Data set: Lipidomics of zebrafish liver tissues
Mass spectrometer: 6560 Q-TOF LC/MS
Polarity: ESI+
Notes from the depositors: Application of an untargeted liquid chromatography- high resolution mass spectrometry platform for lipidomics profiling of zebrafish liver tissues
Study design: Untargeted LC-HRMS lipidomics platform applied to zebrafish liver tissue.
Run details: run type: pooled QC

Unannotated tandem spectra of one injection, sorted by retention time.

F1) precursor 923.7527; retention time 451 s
324.1586 ... 0.06
327.2269 ... 0.08
503.1137 ... 0.03
552.7860 ... 0.07
923.7397 ... 1.00

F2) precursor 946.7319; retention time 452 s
85.0622 ... 0.96
109.0998 ... 0.35
121.1000 ... 0.23
137.1314 ... 0.31
163.1119 ... 0.31
183.1143 ... 0.23
187.1457 ... 0.48
189.1607 ... 0.37
202.1690 ... 1.00
605.5469 ... 0.35
629.5429 ... 0.75
630.5490 ... 0.49
631.5628 ... 0.31
911.7834 ... 0.32

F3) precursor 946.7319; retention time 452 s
355.0652 ... 0.27
548.4750 ... 0.45
551.4934 ... 0.75
575.4965 ... 0.63
603.5276 ... 0.46
629.5485 ... 0.50
762.6417 ... 0.41
790.6639 ... 0.39
865.7035 ... 0.56
911.8063 ... 1.00
929.7254 ... 0.36

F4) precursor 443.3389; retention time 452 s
75.0552 ... 1.00

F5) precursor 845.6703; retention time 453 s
104.1081 ... 0.18
169.1573 ... 0.08
176.1503 ... 0.10
184.0725 ... 0.45
540.9786 ... 0.04
546.4579 ... 0.11
547.4607 ... 0.08
565.4229 ... 0.10
602.5051 ... 0.21
845.6609 ... 1.00

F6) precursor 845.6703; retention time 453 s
184.0728 ... 0.40
222.0817 ... 0.02
540.9789 ... 0.02
545.4436 ... 0.08
600.5031 ... 0.08
681.1321 ... 0.06
845.6647 ... 1.00

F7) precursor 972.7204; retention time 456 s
164.1504 ... 1.00
187.1484 ... 0.60
203.1794 ... 0.38
553.5023 ... 0.74
617.5038 ... 0.32
625.5182 ... 0.50
655.5582 ... 0.45
955.7507 ... 0.62
955.8068 ... 0.22

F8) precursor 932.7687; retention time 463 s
187.1103 ... 0.16
339.2826 ... 0.06
449.3517 ... 0.10
588.3246 ... 0.04
635.4978 ... 0.12
914.8237 ... 0.13
932.7720 ... 1.00

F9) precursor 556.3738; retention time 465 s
89.0610 ... 0.16
133.0849 ... 0.11
177.1112 ... 0.26
183.0966 ... 0.18
184.1047 ... 0.21
201.1117 ... 1.00
203.1298 ... 0.05
229.1440 ... 0.27
327.1934 ... 0.06
334.1997 ... 0.18
371.2211 ... 0.38
539.4147 ... 0.22

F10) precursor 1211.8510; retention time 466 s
221.0881 ... 0.08
266.9964 ... 0.23
281.0503 ... 0.54
297.0836 ... 0.11
341.0173 ... 0.19
355.0698 ... 1.00
356.0686 ... 0.24
371.1001 ... 0.71
372.1022 ... 0.19
415.0373 ... 0.21
429.0869 ... 0.45
445.1195 ... 0.30
446.1243 ... 0.10
503.1013 ... 0.12

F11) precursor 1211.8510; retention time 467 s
223.0602 ... 0.15
267.0049 ... 0.15
281.0500 ... 0.22
295.1005 ... 0.10
355.0680 ... 0.96
356.0691 ... 0.27
371.1001 ... 1.00
372.1001 ... 0.66
373.1042 ... 0.15
429.0892 ... 0.25
430.0908 ... 0.17
445.1181 ... 0.73
446.1191 ... 0.13
503.1066 ... 0.11

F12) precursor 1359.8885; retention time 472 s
147.0630 ... 0.22
221.0847 ... 0.35
223.0625 ... 0.15
267.0027 ... 0.19
295.1019 ... 0.14
342.0172 ... 0.14
355.0701 ... 0.83
356.0682 ... 0.50
371.0996 ... 0.66
372.1034 ... 0.30
416.0342 ... 0.17
429.0849 ... 1.00
430.0892 ... 0.24
445.1181 ... 0.43

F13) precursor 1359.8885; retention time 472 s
281.0515 ... 0.27
341.0138 ... 0.14
355.0728 ... 0.54
357.0693 ... 0.23
371.1022 ... 1.00
372.0993 ... 0.08
374.0931 ... 0.12
415.0371 ... 0.08
429.0878 ... 0.55
431.0950 ... 0.08
445.1205 ... 0.37
446.1089 ... 0.06
577.1276 ... 0.32
593.1491 ... 0.11

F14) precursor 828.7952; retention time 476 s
523.4819 ... 0.05
553.5128 ... 0.34
554.5167 ... 0.23
569.5403 ... 0.16
570.5494 ... 1.00

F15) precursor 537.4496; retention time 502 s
123.9509 ... 0.06
159.0806 ... 0.29
161.0972 ... 0.04
171.0827 ... 0.12
173.0990 ... 0.04
191.1074 ... 0.12
209.1163 ... 0.54
251.1852 ... 0.09
281.1759 ... 0.75
283.2386 ... 0.41
335.2762 ... 0.15
401.3208 ... 0.05
537.4437 ... 1.00

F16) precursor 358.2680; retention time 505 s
81.0712 ... 0.13
87.0452 ... 0.17
173.0769 ... 0.11
175.0949 ... 0.18
249.1826 ... 0.17
279.2295 ... 0.04
358.2639 ... 1.00

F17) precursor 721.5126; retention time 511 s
370.3614 ... 0.16
397.2740 ... 1.00
398.2769 ... 0.27
471.2302 ... 0.06
587.2936 ... 0.12

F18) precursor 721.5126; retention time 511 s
60.0812 ... 0.18
303.2853 ... 0.06
397.2701 ... 0.20
468.3657 ... 0.04
721.5081 ... 1.00

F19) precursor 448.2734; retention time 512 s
71.0861 ... 0.13
73.0260 ... 0.14
73.0642 ... 0.54
87.0462 ... 0.13
133.0827 ... 0.17
135.0781 ... 0.26
149.0222 ... 0.38
150.0250 ... 0.24
151.0947 ... 0.20
173.0948 ... 0.19
191.1070 ... 1.00
201.1270 ... 0.20
345.0172 ... 0.21
430.0930 ... 0.21

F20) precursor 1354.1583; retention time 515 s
165.0915 ... 1.00
281.0483 ... 0.10
342.0138 ... 0.14
355.0696 ... 0.06
431.0820 ... 0.05
445.1221 ... 0.10
922.7714 ... 0.06

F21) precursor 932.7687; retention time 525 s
107.0501 ... 0.18
135.0766 ... 0.08
201.1286 ... 0.09
270.3153 ... 1.00
271.3178 ... 0.08
420.2185 ... 0.07
575.5089 ... 0.05
577.5207 ... 0.16
605.5458 ... 0.13
605.6725 ... 0.04
631.5561 ... 0.05
633.5856 ... 0.13
659.5965 ... 0.06
660.6002 ... 0.05

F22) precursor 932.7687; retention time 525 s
125.0939 ... 0.15
270.3157 ... 1.00
271.3191 ... 0.09
577.5211 ... 0.08
605.5454 ... 0.08
634.5910 ... 0.06
780.9565 ... 0.08
914.8242 ... 0.07
915.8420 ... 0.11
932.7737 ... 0.41

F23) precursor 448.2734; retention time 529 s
73.0636 ... 0.27
81.0673 ... 0.05
85.1015 ... 0.31
105.0678 ... 0.08
135.0786 ... 0.13
149.0228 ... 0.41
161.0779 ... 0.15
191.1070 ... 1.00
209.1149 ... 0.10

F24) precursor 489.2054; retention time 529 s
109.1019 ... 0.46
195.0989 ... 0.15
287.1950 ... 0.34
453.2284 ... 0.13
489.1994 ... 1.00

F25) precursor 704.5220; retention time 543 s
89.0584 ... 0.91
133.0836 ... 0.20
146.0115 ... 1.00
161.1136 ... 0.50
184.0747 ... 0.34
221.1354 ... 0.47
239.1492 ... 0.32
282.0590 ... 0.26
305.1577 ... 0.33
371.0991 ... 0.19
379.2930 ... 0.24
436.8310 ... 0.54
687.6152 ... 0.48
704.5202 ... 0.50

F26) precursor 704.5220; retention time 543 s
89.0584 ... 0.43
131.0704 ... 0.13
133.0847 ... 0.40
145.0173 ... 0.10
361.2177 ... 0.25
378.2850 ... 0.11
416.3023 ... 0.21
443.2749 ... 0.20
532.3100 ... 0.11
564.2739 ... 0.26
687.4882 ... 0.31
687.5969 ... 0.15
704.5163 ... 1.00

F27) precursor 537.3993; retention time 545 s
73.0647 ... 0.33
135.0768 ... 0.31
165.0191 ... 0.24
191.1074 ... 0.71
209.1160 ... 0.35
235.0967 ... 0.17
249.1420 ... 0.20
281.1743 ... 1.00
282.2747 ... 0.17
283.0478 ... 0.19
316.3146 ... 0.07
379.3000 ... 0.07
444.3741 ... 0.15
537.3953 ... 0.67

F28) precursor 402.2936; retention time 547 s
77.0785 ... 0.17
87.0455 ... 0.22
123.0783 ... 0.13
145.0979 ... 0.12
157.0144 ... 0.09
195.0292 ... 0.05
210.1214 ... 0.21
284.2671 ... 0.11
310.0961 ... 0.09
346.2809 ... 0.11
402.2915 ... 1.00

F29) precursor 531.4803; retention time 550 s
69.0430 ... 0.30
82.0721 ... 0.40
89.0036 ... 0.50
105.0055 ... 0.21
106.0722 ... 0.16
107.0472 ... 0.10
115.0202 ... 0.72
133.0660 ... 0.22
143.0150 ... 1.00
187.1105 ... 0.16
345.2112 ... 0.07
453.2965 ... 0.05
501.3465 ... 0.12
516.4425 ... 0.17

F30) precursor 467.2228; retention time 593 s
73.0650 ... 1.00
89.0580 ... 0.42
177.1116 ... 0.33
210.1187 ... 0.24
227.0820 ... 0.25
297.1620 ... 0.14
426.1436 ... 0.13

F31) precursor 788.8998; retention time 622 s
106.0880 ... 0.03
184.0725 ... 0.33
184.9199 ... 0.05
395.3145 ... 0.04
647.4998 ... 0.07
686.3867 ... 0.04
688.9252 ... 0.06
788.8943 ... 1.00

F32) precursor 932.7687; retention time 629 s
165.0893 ... 0.11
270.3158 ... 1.00
271.3162 ... 0.17
401.2169 ... 0.04
659.5807 ... 0.06
667.3414 ... 0.10
932.7604 ... 0.08

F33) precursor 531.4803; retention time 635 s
69.0708 ... 0.39
89.0081 ... 0.11
105.0000 ... 0.17
107.0474 ... 0.22
143.0158 ... 1.00
402.1829 ... 0.04
489.4646 ... 0.09
495.2184 ... 0.15
514.3773 ... 0.17

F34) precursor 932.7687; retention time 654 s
151.1086 ... 0.12
265.1579 ... 0.09
270.3156 ... 1.00
270.9728 ... 0.04
633.5793 ... 0.05
668.6703 ... 0.03
864.5314 ... 0.04
871.4643 ... 0.05
871.5275 ... 0.06
932.7607 ... 0.20

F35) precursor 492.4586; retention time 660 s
71.0867 ... 0.26
107.0491 ... 1.00
149.0602 ... 0.56
209.1200 ... 0.32
214.2496 ... 0.16
283.1750 ... 0.10
325.1748 ... 0.41
409.2711 ... 0.13
419.3417 ... 0.11
456.2350 ... 0.09
474.7965 ... 0.24

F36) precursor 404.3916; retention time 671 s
89.0579 ... 0.24
107.0696 ... 0.04
319.1758 ... 0.13
325.2724 ... 0.30
330.1977 ... 0.12
340.1686 ... 0.13
404.3902 ... 1.00

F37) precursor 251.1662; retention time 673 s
105.0676 ... 0.08
121.0991 ... 0.11
177.0896 ... 0.16
196.9675 ... 0.08
223.9755 ... 1.00
224.0182 ... 0.02

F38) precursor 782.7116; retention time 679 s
100.1121 ... 1.00
184.0726 ... 0.29
482.3769 ... 0.08
509.4520 ... 0.05
641.5550 ... 0.06
724.5403 ... 0.03

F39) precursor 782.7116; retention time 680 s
83.0839 ... 0.16
100.1124 ... 1.00
452.2486 ... 0.03
553.7789 ... 0.03
554.7832 ... 0.06
597.4211 ... 0.04
641.5441 ... 0.08
642.5495 ... 0.05
661.3247 ... 0.04
663.4514 ... 0.01
665.1811 ... 0.07
782.7014 ... 0.10

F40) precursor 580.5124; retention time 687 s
89.0614 ... 1.00
100.1129 ... 0.53
167.1087 ... 0.40
195.1037 ... 0.52
224.1606 ... 0.32
247.1693 ... 0.62
283.1764 ... 0.05
517.4620 ... 0.14

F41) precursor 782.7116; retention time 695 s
100.1116 ... 1.00
184.0748 ... 0.20
223.1513 ... 0.10

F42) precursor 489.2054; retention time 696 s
113.0592 ... 0.12
165.0540 ... 0.43
413.2751 ... 0.20
453.2248 ... 0.04
489.2013 ... 1.00

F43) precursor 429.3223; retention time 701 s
152.1097 ... 0.04
163.1095 ... 0.16
231.1127 ... 0.17
351.3222 ... 0.17
429.3195 ... 1.00

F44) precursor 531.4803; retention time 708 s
105.0004 ... 0.75
113.1336 ... 0.16
282.1463 ... 0.41
329.2135 ... 1.00
345.2122 ... 0.30
496.4413 ... 0.19

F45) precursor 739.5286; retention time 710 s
73.0646 ... 0.22
76.0759 ... 1.00
326.1810 ... 0.13
468.3714 ... 0.16
489.1123 ... 0.13
489.1955 ... 0.10
490.2105 ... 0.15
596.8433 ... 0.04
665.4676 ... 0.05

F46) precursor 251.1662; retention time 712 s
91.0562 ... 0.06
107.0482 ... 0.08
118.0638 ... 0.13
135.0449 ... 0.11
154.0674 ... 0.12
196.9665 ... 0.56
223.9775 ... 1.00

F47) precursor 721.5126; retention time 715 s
397.2747 ... 1.00
471.2304 ... 0.34
472.2458 ... 0.07
516.3633 ... 0.09
721.5019 ... 0.09

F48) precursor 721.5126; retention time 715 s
189.1323 ... 0.18
397.2728 ... 0.41
438.2248 ... 0.10
443.1339 ... 0.12
472.2340 ... 0.16
661.3910 ... 0.15
721.5107 ... 1.00

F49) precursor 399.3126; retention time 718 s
101.0938 ... 0.06
103.0373 ... 0.13
185.1329 ... 0.11
221.1396 ... 0.13
252.0362 ... 0.17
296.2903 ... 0.09
299.1674 ... 0.08
353.3198 ... 0.13
371.3626 ... 0.12
399.3080 ... 1.00

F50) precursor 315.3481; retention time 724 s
72.0873 ... 0.05
273.1612 ... 0.04
274.0691 ... 0.10
315.3461 ... 1.00

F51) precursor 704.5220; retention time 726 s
117.0938 ... 0.24
121.0522 ... 0.72
414.3020 ... 0.21
416.2986 ... 0.26
435.3122 ... 0.09
447.1225 ... 0.20
478.2715 ... 0.31
591.3608 ... 0.18
616.6189 ... 0.22
687.5066 ... 0.15
687.6000 ... 0.19
687.9287 ... 0.12
688.7831 ... 0.16
704.5176 ... 1.00

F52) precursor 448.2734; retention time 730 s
71.0856 ... 0.42
73.0647 ... 0.62
135.0788 ... 0.10
149.0254 ... 0.07
151.0978 ... 0.07
167.0321 ... 0.05
173.0971 ... 0.25
191.1064 ... 1.00
192.1055 ... 0.10
209.1176 ... 0.16
291.2484 ... 0.09
389.2135 ... 0.09
448.2731 ... 0.13

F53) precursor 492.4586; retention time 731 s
85.1011 ... 0.27
89.0609 ... 0.27
107.0471 ... 0.97
108.0515 ... 0.36
121.0485 ... 0.36
121.0631 ... 0.22
149.0568 ... 1.00
163.0757 ... 0.30
163.1104 ... 0.52
202.0137 ... 0.59
235.1707 ... 0.18
298.3569 ... 0.05
309.2808 ... 0.04
474.8035 ... 0.18

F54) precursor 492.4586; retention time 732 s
71.0857 ... 0.16
85.0999 ... 0.07
107.0486 ... 1.00
127.1466 ... 0.08
149.0568 ... 0.08
195.1217 ... 0.40
209.1129 ... 0.07
235.1717 ... 0.05
326.1406 ... 0.18
419.3552 ... 0.20
432.2711 ... 0.14
475.0577 ... 0.03
475.4073 ... 0.23
492.4594 ... 0.21

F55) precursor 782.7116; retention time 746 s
100.1116 ... 1.00
101.0460 ... 0.10
130.0578 ... 0.16
165.0887 ... 0.18
185.0721 ... 0.11
315.3394 ... 0.11
371.1660 ... 0.09
523.4725 ... 0.07
535.3495 ... 0.06
600.8729 ... 0.04

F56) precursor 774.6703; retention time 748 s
76.0758 ... 1.00
86.0951 ... 0.09
149.1307 ... 0.13
184.0724 ... 0.07
296.2546 ... 0.04
370.1229 ... 0.05
390.2758 ... 0.04
524.3142 ... 0.12
630.5349 ... 0.10

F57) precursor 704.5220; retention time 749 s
89.0582 ... 1.00
91.0008 ... 0.21
100.1141 ... 0.20
133.0851 ... 0.79
145.0141 ... 0.85
157.1694 ... 0.22
175.0970 ... 0.23
178.1182 ... 0.27
214.1661 ... 0.19
267.1799 ... 0.23
281.1408 ... 0.33
467.3557 ... 0.35
500.3651 ... 0.26
548.3438 ... 0.24

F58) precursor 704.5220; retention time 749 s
133.0820 ... 0.23
145.0103 ... 0.30
179.1062 ... 0.10
464.4453 ... 0.11
493.2589 ... 0.05
523.8980 ... 0.19
687.4881 ... 0.12
687.6036 ... 0.41
688.4829 ... 0.12
704.5183 ... 1.00

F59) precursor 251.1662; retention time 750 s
69.0318 ... 0.05
88.8762 ... 0.21
135.0824 ... 0.18
196.9660 ... 0.62
223.9776 ... 1.00

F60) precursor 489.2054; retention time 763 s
71.0838 ... 0.10
97.0633 ... 0.15
364.3738 ... 0.07
453.2264 ... 0.20
489.2030 ... 1.00
